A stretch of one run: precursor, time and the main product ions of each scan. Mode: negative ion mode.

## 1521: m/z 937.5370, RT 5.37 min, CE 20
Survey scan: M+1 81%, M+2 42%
mz            intensity (%)
483.2058      2
526.1880      12
527.1781      3
528.1882      3
537.2276      1
540.1995      4
541.2133      20
542.2147      11
543.2087      4
543.2413      2
597.2265      2
612.2222      3
613.2350      2
614.2346      3
891.5371      4
892.5447      3
893.5479      4
937.5385      100

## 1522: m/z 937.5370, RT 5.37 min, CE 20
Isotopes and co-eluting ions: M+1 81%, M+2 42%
mz            intensity (%)
526.1833      8
527.1794      2
528.1816      1
540.2079      4
541.2094      23
541.4819      1
542.2194      8
543.1915      2
543.2249      4
563.1853      1
612.2296      6
613.2341      3
614.2281      3
891.5269      15
892.5380      8
893.5415      2
920.9681      1
937.5416      100

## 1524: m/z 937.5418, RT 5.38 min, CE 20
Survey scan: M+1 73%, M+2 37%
mz            intensity (%)
483.2203      1
526.1941      9
527.1989      4
540.1999      7
541.2117      29
542.2126      12
543.2115      5
596.2205      1
612.2245      7
613.2367      4
614.2215      3
841.6357      1
891.5077      11
892.5204      7
892.8358      1
893.4431      1
893.5380      5
937.5403      100

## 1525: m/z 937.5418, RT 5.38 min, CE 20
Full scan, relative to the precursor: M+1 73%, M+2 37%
mz            intensity (%)
468.2035      1
511.1981      1
526.1887      5
527.1931      7
528.1970      2
540.2107      5
541.2170      30
542.1965      3
542.2239      9
543.2131      7
612.2167      3
613.2094      3
613.2437      4
614.2335      2
891.5259      10
892.5310      7
893.5403      5
937.5356      100

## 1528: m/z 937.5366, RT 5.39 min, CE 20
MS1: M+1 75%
mz            intensity (%)
483.2150      2
522.1795      1
526.1912      6
527.2004      3
540.2134      8
541.2169      32
542.1720      1
542.2158      9
543.2179      6
612.2132      3
612.2501      1
613.2078      9
614.2228      3
891.5347      3
891.7598      1
892.5329      5
893.5620      3
937.5351      100

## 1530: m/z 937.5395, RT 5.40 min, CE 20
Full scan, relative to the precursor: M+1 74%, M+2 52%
mz            intensity (%)
526.1954      7
527.1880      5
529.2027      1
536.1931      1
540.1894      5
540.2219      2
541.2168      22
542.2087      5
543.2061      7
543.2491      1
580.1942      2
596.2295      1
612.2462      2
613.2363      3
614.2473      4
891.5322      10
892.5264      3
937.5332      100

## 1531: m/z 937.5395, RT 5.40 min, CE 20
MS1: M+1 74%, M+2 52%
mz            intensity (%)
481.1985      2
483.1759      3
526.1836      2
527.1912      3
540.2106      3
540.9869      2
541.2117      29
542.2181      8
543.2213      5
543.2956      4
555.2224      2
597.2242      2
612.2194      2
612.2603      2
613.2277      3
614.2498      3
891.5237      6
937.5287      100

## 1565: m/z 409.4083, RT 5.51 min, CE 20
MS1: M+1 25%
mz            intensity (%)
113.8759      3
237.7664      15
394.8151      7
406.8736      4
409.4132      100

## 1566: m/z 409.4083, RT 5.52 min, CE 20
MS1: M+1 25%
mz            intensity (%)
114.0362      2
206.0944      3
409.4084      100

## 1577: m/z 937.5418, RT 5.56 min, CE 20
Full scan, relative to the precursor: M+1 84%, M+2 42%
mz            intensity (%)
482.2017      3
497.4255      6
508.2212      2
526.1890      12
526.2089      5
528.1830      6
540.2144      4
541.2027      29
542.2144      15
543.2058      5
553.2331      2
612.2339      3
613.2419      3
614.2456      3
891.5282      8
923.3611      2
923.9931      2
937.5345      100

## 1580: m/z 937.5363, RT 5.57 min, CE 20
mz            intensity (%)
526.1909      5
526.4578      2
536.1993      2
540.2025      5
541.2012      20
541.2234      8
542.1954      10
542.2261      5
543.2087      5
564.2288      8
612.2291      3
613.2197      10
614.2150      2
681.1632      2
891.5386      5
892.5240      3
893.5593      2
937.5317      100

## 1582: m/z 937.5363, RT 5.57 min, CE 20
mz            intensity (%)
509.2010      2
512.2505      1
526.2014      10
527.1929      3
537.2157      2
540.2054      4
541.2166      40
542.2083      9
542.2399      3
543.2154      6
612.2191      7
613.2363      11
615.2383      1
891.5364      5
892.4958      2
892.5670      2
893.5062      2
937.5344      100

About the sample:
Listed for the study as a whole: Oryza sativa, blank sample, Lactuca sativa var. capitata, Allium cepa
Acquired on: Waters Xevo G2 Q-Tof
This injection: organism: Cucumis sativus; tissue: pericarp
Project: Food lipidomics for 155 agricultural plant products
